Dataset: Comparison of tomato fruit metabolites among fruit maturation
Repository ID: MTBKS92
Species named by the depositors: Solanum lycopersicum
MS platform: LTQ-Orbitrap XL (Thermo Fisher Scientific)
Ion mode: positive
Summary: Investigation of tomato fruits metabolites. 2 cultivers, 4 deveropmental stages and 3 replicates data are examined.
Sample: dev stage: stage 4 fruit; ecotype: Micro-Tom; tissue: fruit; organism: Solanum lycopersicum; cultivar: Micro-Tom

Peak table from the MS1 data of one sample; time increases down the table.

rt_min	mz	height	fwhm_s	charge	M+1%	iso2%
6.58	327.438	5.3e4	20	-	-	-
6.58	320.080	4.8e4	17	-	-	-
6.61	267.170	3.0e5	18	1	15	-
6.64	165.167	3.4e5	17	2	18	-
6.64	148.141	9.7e4	17	-	-	-
6.67	156.654	2.6e5	19	2	20	-
6.67	329.327	2.0e5	13	1	19	-
6.67	394.164	1.5e5	20	1	14	-
6.70	293.149	3.2e5	19	1	14	-
6.70	326.144	1.6e5	20	1	12	-
6.70	263.113	1.1e5	17	-	-	-
6.70	416.213	8.9e4	27	1	23	-
6.70	280.139	8.1e4	15	-	-	-
6.70	199.145	5.1e4	28	-	-	-
6.70	327.071	4.6e4	15	-	-	-
6.70	231.050	4.1e4	20	-	-	-
6.73	115.039	7.5e4	25	-	-	-
6.73	245.102	5.4e4	19	-	-	-
6.73	408.150	5.0e4	11	-	-	-
6.77	286.122	1.2e5	19	1	12	-
6.77	370.171	5.6e4	24	-	-	-
6.77	380.119	4.3e4	15	-	-	-
6.86	343.102	4.5e4	25	-	-	-
6.89	102.093	4.4e4	10	-	-	-
6.92	416.239	8.0e4	17	1	24	-
6.92	163.039	7.6e4	23	-	-	-
6.92	277.093	4.2e4	17	-	-	-
6.96	427.207	1.6e5	13	1	19	-
6.96	355.102	1.5e5	19	1	17	-
6.96	506.187	7.7e4	17	1	28	-
6.96	235.175	4.6e4	27	-	-	-
7.02	248.186	8.2e4	19	-	-	-
7.02	186.149	5.4e4	19	-	-	-
7.05	524.197	1.4e5	17	1	24	-
7.05	207.102	4.0e4	27	-	-	-
7.08	290.196	7.4e4	291	-	-	-
7.08	458.159	4.6e4	15	-	-	-
7.12	422.202	2.1e5	23	1	19	-
7.15	298.097	2.2e5	13	1	11	-
7.15	225.112	4.5e4	38	-	-	-
7.18	327.478	4.3e4	11	-	-	-
7.21	265.155	1.5e5	17	1	14	-
7.21	432.132	5.5e4	29	1	30	-
7.24	182.985	2.0e5	572	-	-	-
7.24	480.207	7.1e4	15	-	-	-
7.24	327.473	4.1e4	17	-	-	-
7.24	318.155	3.9e4	18	-	-	-
7.27	696.235	5.2e4	11	1	35	-
7.36	370.171	8.6e4	19	1	20	-
7.41	340.160	6.7e4	21	-	-	-
7.44	326.095	8.9e4	21	-	-	-
7.47	254.186	1.7e5	14	1	13	-
7.50	481.204	8.1e4	13	1	22	-
7.50	199.136	4.1e4	21	-	-	-
7.53	584.218	2.0e5	13	1	29	-
7.62	488.170	1.5e5	17	1	22	-
7.62	454.210	4.3e4	17	-	-	-
7.66	235.184	6.9e4	25	-	-	-
7.66	235.176	6.0e4	10	-	-	-
7.66	235.186	5.2e4	10	-	-	-
7.66	199.138	4.9e4	21	-	-	-
7.72	201.112	5.9e4	129	-	-	-
7.72	446.148	5.7e4	14	-	-	-
7.72	398.202	4.6e4	19	-	-	-
7.72	327.451	4.4e4	17	-	-	-
7.75	332.170	5.7e4	17	-	-	-
7.79	348.165	3.4e5	17	1	17	-
7.79	201.008	2.6e5	549	1	6	-
7.79	343.102	1.4e5	25	1	14	-
7.79	132.004	6.2e4	409	-	-	-
7.79	331.139	5.6e4	17	-	-	-
7.79	510.218	4.2e4	14	-	-	-
7.79	356.191	4.0e4	15	-	-	-
7.82	181.050	1.3e5	19	-	-	-
7.82	360.129	8.3e4	21	-	-	-
7.85	444.207	2.3e5	14	1	14	-
7.88	416.239	1.3e5	29	1	25	-
7.88	469.145	4.6e4	15	-	-	-
7.91	631.198	1.5e5	14	1	26	-
7.91	419.155	4.4e4	17	-	-	-
7.91	522.182	4.3e4	25	-	-	-
7.95	230.175	4.7e4	19	-	-	-
7.95	274.147	4.0e4	17	-	-	-
7.98	217.155	3.0e5	8	1	13	-
7.98	292.158	5.5e4	15	-	-	-
7.98	501.160	4.9e4	14	-	-	-
8.01	396.186	9.4e4	15	1	22	-
8.04	428.213	9.1e4	21	-	-	-
8.04	234.134	6.7e4	18	-	-	-
8.07	406.171	1.9e5	18	1	15	-
8.07	211.096	1.3e5	22	1	14	-
8.07	344.134	1.2e5	15	1	18	-
8.07	295.129	6.6e4	14	-	-	-
8.07	165.055	5.4e4	28	-	-	-
8.10	373.149	4.7e4	16	-	-	-
8.13	199.141	4.9e4	26	-	-	-
8.16	392.155	1.1e5	14	1	13	-
8.19	532.224	7.3e4	15	1	19	-
8.22	500.234	6.7e4	15	-	-	-
8.22	390.249	4.2e4	332	-	-	-
